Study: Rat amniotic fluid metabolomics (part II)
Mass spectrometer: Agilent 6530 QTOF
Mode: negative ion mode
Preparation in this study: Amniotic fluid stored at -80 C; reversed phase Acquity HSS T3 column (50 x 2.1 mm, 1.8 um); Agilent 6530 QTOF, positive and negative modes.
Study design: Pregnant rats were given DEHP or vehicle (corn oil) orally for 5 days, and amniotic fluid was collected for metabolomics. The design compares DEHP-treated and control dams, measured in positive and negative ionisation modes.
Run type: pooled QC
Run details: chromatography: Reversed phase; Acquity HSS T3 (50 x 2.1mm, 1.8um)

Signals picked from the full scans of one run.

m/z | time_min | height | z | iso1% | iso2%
140.986 | 20.42 | 2.9e3 | - | - | -
395.200 | 20.42 | 2.5e3 | - | - | -
405.228 | 20.43 | 4.9e3 | 1 | 26 | -
475.268 | 20.44 | 3.2e3 | 1 | 35 | -
279.867 | 20.44 | 1.7e3 | - | - | -
453.286 | 20.44 | 7.4e3 | 1 | 30 | -
443.257 | 20.44 | 4.7e3 | 1 | 28 | 42
241.181 | 20.44 | 2.5e3 | 1 | 17 | -
604.326 | 20.46 | 7.2e3 | 1 | 35 | 14
359.225 | 20.48 | 1.8e3 | 1 | 31 | -
347.199 | 20.49 | 5.5e3 | 1 | 25 | 45
343.994 | 20.49 | 2.2e3 | - | - | -
295.190 | 20.49 | 2.1e3 | 1 | 21 | -
628.328 | 20.49 | 1.4e3 | 1 | 46 | -
243.196 | 20.49 | 2.7e3 | 1 | 15 | -
377.248 | 20.50 | 1.9e3 | - | - | -
225.065 | 20.51 | 2.7e3 | - | - | -
549.269 | 20.51 | 1.6e3 | - | - | -
503.323 | 20.52 | 1.8e3 | 1 | 41 | -
516.277 | 20.53 | 2.3e3 | - | - | -
335.222 | 20.54 | 4.2e3 | 1 | 27 | -
459.274 | 20.54 | 3.8e3 | 1 | 32 | -
427.261 | 20.55 | 2.3e3 | 1 | 30 | 43
232.916 | 20.61 | 1.8e3 | - | - | -
372.900 | 20.61 | 1.7e3 | - | - | -
625.359 | 20.62 | 4.6e3 | 1 | 40 | -
201.889 | 20.63 | 1.5e3 | - | - | -
293.189 | 20.64 | 1.5e3 | - | - | -
215.870 | 20.65 | 1.4e3 | - | - | -
164.927 | 20.66 | 5.0e3 | - | - | -
363.252 | 20.67 | 1.5e3 | - | - | -
589.299 | 20.68 | 2.5e3 | 1 | 31 | -
280.622 | 20.69 | 2.0e3 | 2 | 36 | -
361.235 | 20.69 | 1.7e3 | 1 | 27 | -
136.893 | 20.70 | 1.5e3 | - | - | -
604.325 | 20.71 | 4.6e3 | 1 | 52 | -
132.935 | 20.71 | 1.5e3 | - | - | -
606.339 | 20.72 | 4.7e3 | 1 | 34 | 11
584.286 | 20.72 | 2.3e3 | 1 | 33 | -
646.251 | 20.72 | 1.5e3 | - | - | -
548.233 | 20.73 | 2.8e3 | 1 | 41 | 21
224.563 | 20.73 | 2.4e3 | - | - | -
516.293 | 20.74 | 9.9e3 | 1 | 29 | 8
578.266 | 20.74 | 3.4e3 | 1 | 39 | -
506.265 | 20.74 | 3.2e3 | 1 | 46 | 42
479.302 | 20.74 | 2.0e3 | 1 | 38 | -
315.254 | 20.75 | 3.5e3 | 1 | 32 | -
285.207 | 20.75 | 2.5e3 | 1 | 24 | -
611.379 | 20.79 | 3.1e3 | 1 | 41 | 15
620.340 | 20.82 | 1.7e3 | 1 | 43 | -
445.294 | 20.83 | 2.0e3 | 1 | 37 | -
503.322 | 20.83 | 2.0e3 | 1 | 32 | -
431.316 | 20.85 | 4.6e3 | 1 | 35 | 9
166.924 | 20.86 | 2.0e3 | - | - | -
248.962 | 20.86 | 1.8e3 | - | - | -
361.217 | 20.87 | 2.4e3 | - | - | -
606.340 | 20.88 | 4.3e3 | 1 | 48 | 16
337.236 | 20.89 | 1.8e3 | - | - | -
309.190 | 20.89 | 1.7e3 | - | - | -
180.973 | 20.90 | 2.6e3 | - | - | -
335.222 | 20.91 | 2.7e3 | - | - | -
304.914 | 20.91 | 2.6e3 | - | - | -
242.943 | 20.93 | 6.2e3 | - | - | -
102.955 | 20.93 | 3.4e3 | - | - | -
317.212 | 20.93 | 1.5e3 | - | - | -
378.918 | 20.94 | 1.5e3 | - | - | -
248.962 | 20.95 | 1.8e3 | - | - | -
519.318 | 20.95 | 4.4e3 | 1 | 27 | -
221.946 | 20.97 | 2.4e3 | - | - | -
310.930 | 20.98 | 2.6e3 | - | - | -
329.193 | 20.98 | 1.6e3 | - | - | -
578.307 | 20.98 | 1.5e3 | - | - | -
361.203 | 20.99 | 2.8e3 | - | - | -
331.189 | 20.99 | 1.7e3 | - | - | -
376.226 | 21.00 | 1.1e4 | - | - | -
473.277 | 21.00 | 3.1e3 | 1 | 24 | -
377.242 | 21.01 | 2.8e3 | - | - | -
297.205 | 21.01 | 1.7e3 | - | - | -
345.243 | 21.01 | 1.6e3 | - | - | -
197.154 | 21.02 | 1.5e3 | - | - | -
415.270 | 21.03 | 3.8e3 | 1 | 22 | -
405.240 | 21.03 | 2.6e3 | 1 | 26 | -
279.232 | 21.04 | 1.5e3 | - | - | -
413.287 | 21.05 | 1.6e3 | - | - | -
315.254 | 21.06 | 5.1e3 | 1 | 27 | -
361.218 | 21.08 | 1.9e3 | - | - | -
377.252 | 21.10 | 2.9e3 | - | - | -
625.359 | 21.10 | 1.6e3 | 1 | 33 | -
250.145 | 21.10 | 8.6e3 | 1 | 19 | -
297.206 | 21.11 | 2.7e3 | - | - | -
335.222 | 21.12 | 2.3e3 | - | - | -
269.212 | 21.13 | 4.0e3 | 1 | 18 | 16
405.232 | 21.13 | 3.0e3 | 1 | 30 | -
395.200 | 21.13 | 2.3e3 | - | - | -
313.237 | 21.15 | 1.5e3 | - | - | -
637.344 | 21.16 | 1.5e3 | - | - | -
584.357 | 21.18 | 5.8e3 | 1 | 31 | 9
351.230 | 21.19 | 5.2e3 | - | - | -
383.243 | 21.19 | 4.9e3 | - | - | -
353.228 | 21.19 | 2.1e3 | - | - | -
307.188 | 21.19 | 2.0e3 | - | - | -
445.216 | 21.19 | 1.8e3 | - | - | -
333.207 | 21.20 | 4.0e3 | 1 | 23 | -
373.213 | 21.20 | 1.7e3 | - | - | -
293.212 | 21.20 | 6.6e3 | 1 | 24 | -
389.269 | 21.25 | 3.9e3 | 1 | 28 | -
607.347 | 21.25 | 1.7e3 | - | - | -
415.316 | 21.25 | 1.7e3 | - | - | -
513.272 | 21.25 | 2.9e3 | - | - | -
405.232 | 21.26 | 4.5e3 | 1 | 25 | -
395.201 | 21.27 | 3.9e3 | 1 | 20 | -
197.155 | 21.30 | 4.2e3 | 1 | 19 | -
407.250 | 21.30 | 1.6e3 | - | - | -
233.861 | 21.30 | 1.5e3 | - | - | -
502.271 | 21.31 | 4.6e3 | 1 | 24 | 34
232.916 | 21.31 | 1.5e3 | - | - | -
580.287 | 21.32 | 2.3e3 | 1 | 35 | -
255.232 | 21.32 | 1.7e3 | 1 | 21 | -
556.330 | 21.33 | 2.1e3 | 1 | 31 | 20
611.379 | 21.34 | 2.4e3 | 1 | 40 | -
173.926 | 21.35 | 3.6e3 | - | - | -
129.936 | 21.35 | 2.9e3 | - | - | -
337.236 | 21.35 | 2.7e3 | 1 | 28 | -
267.196 | 21.35 | 6.0e3 | 1 | 22 | -
669.277 | 21.36 | 1.6e3 | 1 | 48 | -
455.248 | 21.37 | 3.7e3 | - | - | -
339.216 | 21.37 | 2.0e3 | 1 | 32 | -
278.148 | 21.37 | 1.5e3 | - | - | -
315.165 | 21.39 | 2.6e3 | - | - | -
146.929 | 21.39 | 1.8e3 | - | - | -
445.260 | 21.40 | 4.9e3 | 1 | 29 | -
331.193 | 21.40 | 3.9e3 | 1 | 19 | -
102.952 | 21.41 | 2.9e3 | - | - | -
266.153 | 21.41 | 1.8e3 | - | - | -
379.171 | 21.43 | 2.1e3 | - | - | -
389.199 | 21.44 | 7.4e3 | 1 | 22 | -
385.200 | 21.44 | 3.2e3 | - | - | -
299.218 | 21.44 | 3.1e3 | 1 | 27 | -
132.940 | 21.44 | 2.8e3 | - | - | -
353.193 | 21.45 | 1.9e3 | - | - | -
329.197 | 21.45 | 1.7e3 | - | - | -
475.326 | 21.46 | 5.1e3 | 1 | 29 | 17
269.211 | 21.48 | 4.9e3 | 1 | 18 | -
643.280 | 21.48 | 2.2e3 | - | - | -
621.328 | 21.49 | 3.2e3 | 1 | 40 | -
581.241 | 21.49 | 3.0e3 | 1 | 42 | -
243.196 | 21.50 | 9.2e3 | 1 | 18 | -
424.154 | 21.50 | 2.5e3 | - | - | -
435.146 | 21.50 | 1.9e3 | - | - | -
378.151 | 21.50 | 7.8e3 | - | - | -
309.206 | 21.50 | 7.4e3 | 1 | 25 | -
431.204 | 21.50 | 6.3e3 | - | - | -
675.414 | 21.50 | 5.9e3 | 1 | 41 | -
420.093 | 21.50 | 5.6e3 | - | - | -
415.152 | 21.50 | 3.8e3 | - | - | -
681.429 | 21.50 | 3.7e3 | 1 | 49 | -
422.093 | 21.50 | 3.6e3 | - | - | -
449.163 | 21.50 | 3.1e3 | 1 | 48 | -
644.372 | 21.50 | 3.1e3 | - | - | -
591.461 | 21.50 | 2.9e3 | 1 | 39 | -
421.172 | 21.50 | 2.9e3 | - | - | -
423.100 | 21.50 | 2.6e3 | - | - | -
925.645 | 21.50 | 2.5e3 | 1 | 68 | -
416.134 | 21.50 | 2.5e3 | - | - | -
561.161 | 21.50 | 2.3e3 | 1 | 26 | -
665.383 | 21.50 | 2.2e3 | 1 | 37 | 44
430.122 | 21.50 | 2.2e3 | - | - | -
645.379 | 21.50 | 2.2e3 | 1 | 37 | -
931.661 | 21.50 | 1.6e3 | 1 | 65 | -
443.158 | 21.50 | 1.6e3 | - | - | -
483.146 | 21.50 | 1.5e3 | - | - | -
479.337 | 21.51 | 6.0e3 | 1 | 32 | 13
414.128 | 21.51 | 5.8e3 | - | - | -
405.262 | 21.51 | 3.1e3 | 1 | 35 | 30
743.402 | 21.51 | 3.0e3 | 1 | 34 | -
421.097 | 21.51 | 2.8e3 | - | - | -
671.403 | 21.51 | 2.2e3 | - | - | -
432.201 | 21.51 | 1.9e3 | - | - | -
499.190 | 21.51 | 1.8e3 | - | - | -
440.152 | 21.51 | 1.6e3 | 1 | 41 | -
376.221 | 21.51 | 1.5e3 | - | - | -
417.151 | 21.51 | 1.5e3 | - | - | -
493.174 | 21.52 | 5.0e3 | - | - | -
659.146 | 21.54 | 5.8e3 | 1 | 46 | 19
455.250 | 21.54 | 1.9e3 | - | - | -
762.529 | 21.55 | 9.0e3 | 1 | 45 | 11
527.194 | 21.55 | 8.0e3 | 1 | 37 | 23
562.314 | 21.55 | 6.4e3 | 1 | 35 | 13
563.173 | 21.55 | 2.1e3 | - | - | -
283.110 | 21.55 | 3.2e3 | - | - | -
584.231 | 21.56 | 5.0e3 | 1 | 38 | -
642.257 | 21.56 | 4.8e3 | 1 | 39 | 12
598.245 | 21.56 | 3.7e3 | 1 | 34 | -
914.574 | 21.56 | 3.3e3 | 1 | 52 | 21
469.258 | 21.56 | 3.1e3 | - | - | -
648.275 | 21.56 | 2.7e3 | 1 | 38 | -
979.597 | 21.57 | 6.3e3 | 1 | 49 | 19
570.258 | 21.57 | 3.9e3 | 1 | 31 | 40
452.279 | 21.57 | 2.8e3 | - | - | -
710.244 | 21.57 | 2.3e3 | 1 | 41 | -
